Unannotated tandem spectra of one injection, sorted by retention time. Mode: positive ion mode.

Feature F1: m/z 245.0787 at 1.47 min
VS >60%	245.079
S 25-60%	137.129 167.148
M 5-25%	149.133 110.977 174.100
W <5%	186.123

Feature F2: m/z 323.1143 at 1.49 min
VS >60%	207.031 187.007 130.982 323.116
S 25-60%	270.020 258.097 191.031 131.973 189.022 222.020 188.005 205.016 278.080 301.277 179.037 148.990 162.967 154.080

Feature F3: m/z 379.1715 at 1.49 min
VS >60%	157.083
S 25-60%	245.076
M 5-25%	158.084 149.024 244.083 335.088 223.096 246.088 160.812 353.087 331.115 360.099 363.313 177.050 237.065 250.083 264.977 226.994

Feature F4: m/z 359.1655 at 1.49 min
VS >60%	157.083
M 5-25%	163.076 187.012 207.030 78.950 241.058 158.088 224.998 154.072 225.070 205.013 157.113 137.933 130.975 195.045 223.036 323.121 108.056

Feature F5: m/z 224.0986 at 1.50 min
VS >60%	149.022 177.053
M 5-25%	178.055 156.068 183.065 121.025 150.031 157.087 176.897 107.032
W <5%	93.034 126.853 195.056

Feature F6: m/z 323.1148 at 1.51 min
VS >60%	323.115 207.031
S 25-60%	208.030 130.977 148.993 180.028 205.017 224.056 185.007 292.097 188.016
M 5-25%	189.017 206.023 150.989 222.023 146.056 146.973 171.010

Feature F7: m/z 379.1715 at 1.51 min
VS >60%	157.084
M 5-25%	158.085 189.039 251.097 250.087 212.045 232.069 157.120 245.075 191.851 323.963 170.945 363.321 219.047
W <5%	158.016

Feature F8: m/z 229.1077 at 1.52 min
VS >60%	162.060
S 25-60%	207.030
M 5-25%	189.025 134.041 140.974 133.042 163.066 117.085 148.993 180.148 91.054 130.979 209.025 193.156 217.021 130.143 175.151 209.836

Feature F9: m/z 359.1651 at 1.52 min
VS >60%	157.082 224.998
S 25-60%	226.999 224.059 241.052 223.052 323.176 156.869 213.062 158.085
M 5-25%	225.992 243.006 149.955 323.117 163.079 224.155 207.035 223.762

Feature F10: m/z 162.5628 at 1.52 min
VS >60%	133.039
S 25-60%	132.044 148.991 130.983
M 5-25%	146.976 161.011 84.957 112.968 139.982 149.994 92.946

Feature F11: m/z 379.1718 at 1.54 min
VS >60%	157.083
M 5-25%	245.077 227.126 364.314 156.137 232.072 250.099 243.060 248.965 246.085 273.915 158.084 244.087 158.126

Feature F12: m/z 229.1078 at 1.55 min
VS >60%	162.062
S 25-60%	91.054
M 5-25%	133.036 147.994 163.064 151.039 153.089 119.014 150.145 124.034 130.981 211.134 94.059 146.994 161.064 174.047 195.134 157.964

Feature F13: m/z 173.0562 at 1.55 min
VS >60%	154.074
S 25-60%	105.038 114.042
M 5-25%	154.156 134.058 116.007 125.057 133.046 151.026 96.030 115.004 93.071

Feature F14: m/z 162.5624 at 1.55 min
VS >60%	133.040 130.978 148.987
S 25-60%	132.909 139.984 135.040 105.035 117.052 148.961 153.053 118.966
M 5-25%	138.986 133.168 149.067

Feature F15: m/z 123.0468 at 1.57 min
VS >60%	97.032
S 25-60%	92.027 91.026 109.030 123.049 111.038
M 5-25%	102.030 111.057

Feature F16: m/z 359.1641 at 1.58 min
VS >60%	157.084
M 5-25%	224.997 226.998 162.797 223.048 163.089 158.084 209.024 207.025 157.152 154.075 195.056 241.056 187.035 217.062 323.179 188.015 163.071

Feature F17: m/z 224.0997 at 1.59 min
VS >60%	149.023
S 25-60%	177.054
M 5-25%	178.057 150.024 178.102 154.075 139.038 179.058 101.138 121.028 167.028 156.071 197.155 105.034 135.127 141.976 112.120 159.946

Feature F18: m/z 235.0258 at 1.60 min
VS >60%	148.988 205.020 164.988 235.026
S 25-60%	179.065 130.980 186.929 219.048 101.058 191.063 103.046 189.017 207.034 167.058 219.202 173.128 213.044 193.117

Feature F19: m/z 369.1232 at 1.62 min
VS >60%	207.035 323.116
S 25-60%	219.179 235.024 324.188 157.085 136.107 135.100 237.026 321.125 351.229 233.978 271.060 325.116
M 5-25%	130.979 191.018 254.056 314.938

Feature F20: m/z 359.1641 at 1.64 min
VS >60%	157.083
S 25-60%	224.997 149.021 223.096
M 5-25%	226.001 160.979 224.152 357.084 242.063 207.034 309.151 163.074 227.006 130.977 241.049 217.062 311.136

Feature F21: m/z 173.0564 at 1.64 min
VS >60%	154.075
S 25-60%	105.039 114.041 134.060
M 5-25%	151.035 93.071 154.149 96.030 115.007 137.013 134.007 115.022

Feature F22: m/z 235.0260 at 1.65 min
VS >60%	207.030
S 25-60%	219.052 191.056 148.997 235.028
M 5-25%	189.983 215.145 115.005 130.980 187.001 233.152 158.078 146.997 163.148 206.006 103.052 167.089 176.931

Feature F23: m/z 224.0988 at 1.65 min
VS >60%	149.022 177.055
S 25-60%	150.025 178.059
M 5-25%	139.033 118.968 141.967 151.023 167.034 174.068 118.037 95.084 182.039 204.923 78.938 92.900 140.948 179.074

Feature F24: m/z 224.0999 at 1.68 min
VS >60%	149.023 177.054
M 5-25%	178.057 165.029 93.036 150.025 127.946 113.942 97.967 121.028 156.073 120.050 99.113 168.046 167.027 177.095 158.068 205.063

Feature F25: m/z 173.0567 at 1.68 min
VS >60%	154.074
M 5-25%	96.028 125.051 105.036 170.974 114.043
W <5%	134.062 161.125 139.082

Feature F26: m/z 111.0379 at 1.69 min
VS >60%	98.511 99.529
S 25-60%	88.022 87.001

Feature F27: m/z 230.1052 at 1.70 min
VS >60%	162.059
S 25-60%	91.051 92.058 189.113 211.076 194.948 207.032 212.169 148.985 163.066 151.039
M 5-25%	95.066 130.975 203.100

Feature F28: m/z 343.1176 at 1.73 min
VS >60%	307.143 227.036
S 25-60%	229.031 154.072 133.014 173.054 211.096 191.061 135.104 263.129 343.116 273.159 207.052 167.048 193.156 209.028 171.036 189.039

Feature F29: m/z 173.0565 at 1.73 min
VS >60%	154.074
M 5-25%	105.039 114.053 125.052 145.063 110.006 95.082 87.027 96.030 111.103 150.010 112.986 117.093
W <5%	151.028

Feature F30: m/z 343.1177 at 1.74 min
VS >60%	227.035 307.138 308.142 343.120
S 25-60%	149.011 157.088 207.055 209.114 191.062 163.078 211.099 249.106 319.015 193.153 210.029 341.263 175.153 189.039

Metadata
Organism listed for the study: Homo sapiens
Acquired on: maXis
Method: UPLC-Q-TOF maXis positive mode
Material: personal beauty product
Project: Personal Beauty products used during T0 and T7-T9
